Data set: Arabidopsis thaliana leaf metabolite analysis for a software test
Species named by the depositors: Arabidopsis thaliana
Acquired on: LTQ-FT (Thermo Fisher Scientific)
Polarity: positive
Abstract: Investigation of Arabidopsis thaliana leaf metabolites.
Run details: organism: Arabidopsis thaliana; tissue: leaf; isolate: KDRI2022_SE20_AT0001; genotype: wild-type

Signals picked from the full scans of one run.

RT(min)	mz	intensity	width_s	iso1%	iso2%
45.30	807.510	2.2e4	15	-	-
45.30	412.746	1.8e4	30	-	-
45.34	822.479	4.8e4	22	26	-
45.34	641.410	4.6e4	13	-	-
45.34	320.722	3.7e4	17	-	-
45.34	412.726	2.5e4	30	-	-
45.34	412.731	1.8e4	26	-	-
45.34	965.528	1.4e4	18	-	-
45.37	401.744	9.6e4	15	37	-
45.37	401.736	9.2e4	13	28	-
45.37	820.452	6.0e4	22	-	-
45.37	401.728	6.0e4	18	35	-
45.37	1097.776	5.1e4	13	69	-
45.37	320.723	4.6e4	15	-	-
45.37	820.563	2.7e4	30	-	-
45.37	1178.533	2.3e4	17	74	-
45.37	320.726	2.1e4	11	-	-
45.37	267.819	1.5e4	13	-	-
45.41	820.442	6.3e4	22	-	-
45.41	965.553	5.9e4	18	58	-
45.41	623.433	5.0e4	15	-	-
45.41	267.826	3.3e4	13	-	-
45.41	641.467	2.7e4	13	-	-
45.41	820.413	2.3e4	20	-	-
45.41	804.397	1.8e4	18	-	-
45.41	966.531	1.4e4	13	-	-
45.41	822.443	1.4e4	15	-	-
45.45	803.400	1.5e4	28	-	-
45.45	275.162	1.5e4	18	-	-
45.45	1037.673	1.3e4	11	-	-
45.48	410.249	7.0e4	22	-	-
45.48	410.257	6.6e4	22	30	-
45.48	841.454	4.8e4	30	-	-
45.48	412.741	4.6e4	32	-	-
45.48	410.765	4.6e4	24	-	-
45.48	401.757	4.2e4	15	66	-
45.48	821.455	3.5e4	26	28	-
45.48	410.272	1.5e4	20	-	-
45.52	413.227	1.5e4	28	-	-
45.56	824.500	1.9e4	12	-	-
45.56	235.183	1.7e4	20	-	-
45.59	843.489	8.9e4	10	54	13
45.59	824.518	8.3e4	12	56	-
45.59	829.473	7.3e4	12	43	-
45.59	838.484	5.1e4	12	38	-
45.59	705.423	4.5e4	8	-	-
45.59	759.469	3.4e4	8	52	-
45.59	794.507	2.7e4	10	-	-
45.59	777.481	2.6e4	14	-	-
45.59	785.486	2.5e4	10	-	-
45.62	796.522	4.8e4	10	47	-
45.62	801.478	3.7e4	10	43	-
45.62	799.462	1.9e4	10	-	-
45.66	379.039	2.3e4	28	-	-
45.66	868.544	2.2e4	16	63	-
45.69	828.539	5.3e4	23	-	-
45.69	377.042	2.6e4	9	-	-
45.69	822.490	2.1e4	11	-	-
45.69	1003.606	1.9e4	11	-	-
45.69	822.561	1.8e4	14	-	-
45.69	870.560	1.3e4	15	-	-
45.72	831.469	6.4e4	23	49	-
45.72	625.448	4.2e4	11	46	-
45.72	787.483	3.5e4	13	58	-
45.72	831.438	2.9e4	13	39	-
45.75	469.354	1.6e4	20	-	-
45.78	847.484	9.4e4	12	44	9
45.78	840.550	4.0e4	11	46	-
45.78	810.494	1.5e4	23	-	-
45.78	1120.731	1.3e4	72	-	-
45.81	842.509	6.8e4	12	51	13
45.81	647.453	3.0e4	19	39	-
45.81	663.448	2.3e4	12	-	-
45.81	847.464	2.2e4	15	65	-
45.81	645.425	2.2e4	12	39	-
45.81	413.268	1.9e4	23	-	-
45.83	807.491	3.2e4	10	43	73
45.83	627.427	2.6e4	10	65	-
45.83	428.259	2.0e4	10	46	-
45.83	428.269	1.5e4	12	-	-
45.83	428.279	1.4e4	12	-	-
45.83	430.735	1.2e4	10	65	-
45.86	839.517	6.5e4	12	44	16
45.86	677.464	4.6e4	12	36	-
45.86	877.474	3.8e4	13	44	-
45.86	428.273	3.6e4	10	46	-
45.86	826.555	2.6e4	21	43	-
45.86	428.257	2.3e4	8	39	-
45.86	430.751	2.0e4	13	57	-
45.86	659.452	1.6e4	10	-	-
45.86	613.411	1.4e4	10	-	-
45.86	839.497	1.3e4	14	71	-
45.86	428.249	1.3e4	10	67	-
45.89	861.522	4.3e4	17	51	15
45.92	951.570	3.1e4	13	62	-
45.92	986.540	2.0e4	10	51	-
45.95	991.563	4.3e4	12	55	-
45.95	986.582	2.8e4	10	76	-
45.95	771.506	1.4e4	7	-	-
45.98	380.033	4.4e4	110	-	-
